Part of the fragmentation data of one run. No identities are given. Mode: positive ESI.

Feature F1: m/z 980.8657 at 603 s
mass_to_charge:102.1285; y:26
mass_to_charge:221.0838; y:1
mass_to_charge:281.0508; y:1
mass_to_charge:355.0708; y:1
mass_to_charge:356.0684; y:1
mass_to_charge:429.0893; y:2
mass_to_charge:503.1165; y:1
mass_to_charge:504.1147; y:1
mass_to_charge:652.6063; y:1
mass_to_charge:980.8541; y:100

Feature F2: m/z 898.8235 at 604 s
mass_to_charge:575.5018; y:40
mass_to_charge:576.5059; y:100
mass_to_charge:577.5083; y:92
mass_to_charge:598.4906; y:20
mass_to_charge:599.4958; y:28
mass_to_charge:601.5111; y:23
mass_to_charge:625.5112; y:24
mass_to_charge:626.5218; y:18
mass_to_charge:627.5242; y:26
mass_to_charge:881.7477; y:66

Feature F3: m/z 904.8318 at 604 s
mass_to_charge:74.0983; y:3
mass_to_charge:102.1283; y:31
mass_to_charge:575.4958; y:2
mass_to_charge:576.5021; y:2
mass_to_charge:577.5167; y:2
mass_to_charge:602.5256; y:1
mass_to_charge:603.5295; y:2
mass_to_charge:789.6312; y:2
mass_to_charge:887.7115; y:1
mass_to_charge:904.8266; y:100

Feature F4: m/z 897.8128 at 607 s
mass_to_charge:575.5026; y:63
mass_to_charge:576.5060; y:100
mass_to_charge:577.5181; y:29
mass_to_charge:578.5217; y:48
mass_to_charge:598.4906; y:19
mass_to_charge:600.5068; y:20
mass_to_charge:623.5032; y:17
mass_to_charge:624.5062; y:40
mass_to_charge:626.5217; y:13
mass_to_charge:880.7459; y:52

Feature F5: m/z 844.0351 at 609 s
mass_to_charge:184.0732; y:100
mass_to_charge:522.4678; y:18
mass_to_charge:547.4561; y:36
mass_to_charge:547.4769; y:29
mass_to_charge:571.4844; y:22
mass_to_charge:573.4791; y:22
mass_to_charge:575.4954; y:59
mass_to_charge:576.4958; y:18
mass_to_charge:576.5179; y:22
mass_to_charge:756.5526; y:51

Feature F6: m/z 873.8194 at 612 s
mass_to_charge:573.4868; y:57
mass_to_charge:574.4899; y:87
mass_to_charge:575.5018; y:71
mass_to_charge:576.5045; y:100
mass_to_charge:577.5178; y:53
mass_to_charge:578.5209; y:81
mass_to_charge:599.5023; y:59
mass_to_charge:600.5056; y:96
mass_to_charge:602.5206; y:74
mass_to_charge:856.7452; y:87

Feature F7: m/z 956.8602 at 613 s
mass_to_charge:60.0842; y:1
mass_to_charge:74.0989; y:2
mass_to_charge:88.1136; y:5
mass_to_charge:102.1292; y:26
mass_to_charge:956.8607; y:100

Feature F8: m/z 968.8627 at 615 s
mass_to_charge:88.1133; y:20
mass_to_charge:577.5173; y:16
mass_to_charge:623.4998; y:1
mass_to_charge:951.8034; y:2
mass_to_charge:968.8572; y:100

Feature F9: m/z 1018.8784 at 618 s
mass_to_charge:88.1134; y:12
mass_to_charge:575.4962; y:14
mass_to_charge:576.5006; y:7
mass_to_charge:854.7524; y:9
mass_to_charge:1000.6639; y:6
mass_to_charge:1000.6896; y:6
mass_to_charge:1000.7320; y:7
mass_to_charge:1001.7019; y:68
mass_to_charge:1001.7949; y:17
mass_to_charge:1018.8751; y:100

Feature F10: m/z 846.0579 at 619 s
mass_to_charge:548.4667; y:19
mass_to_charge:548.4926; y:34
mass_to_charge:549.4751; y:58
mass_to_charge:571.4683; y:23
mass_to_charge:573.4866; y:44
mass_to_charge:574.4901; y:100
mass_to_charge:575.5007; y:23
mass_to_charge:576.5084; y:46
mass_to_charge:758.5509; y:20
mass_to_charge:758.5782; y:22

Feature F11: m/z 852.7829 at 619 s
mass_to_charge:551.4957; y:9
mass_to_charge:552.4984; y:12
mass_to_charge:553.5087; y:8
mass_to_charge:576.5049; y:5
mass_to_charge:577.5106; y:16
mass_to_charge:578.5118; y:20
mass_to_charge:579.5184; y:20
mass_to_charge:580.5280; y:10
mass_to_charge:581.5328; y:7
mass_to_charge:852.7822; y:100

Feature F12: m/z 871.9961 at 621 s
mass_to_charge:550.4905; y:32
mass_to_charge:573.4928; y:57
mass_to_charge:574.4936; y:100
mass_to_charge:575.5028; y:25
mass_to_charge:576.4990; y:45
mass_to_charge:598.5016; y:26
mass_to_charge:599.5004; y:46
mass_to_charge:600.5038; y:66
mass_to_charge:784.5790; y:31
mass_to_charge:854.7276; y:98

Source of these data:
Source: Mus musculus
Run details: material: liver tissue (pooled); method: positive mode; genotype: control (shLacz adenovirus); treatment: 5% ethanol diet, 10 days
Dataset: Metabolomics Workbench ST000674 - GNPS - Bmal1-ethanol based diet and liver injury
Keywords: Metabolomics Workbench, ST000674, MS analysis
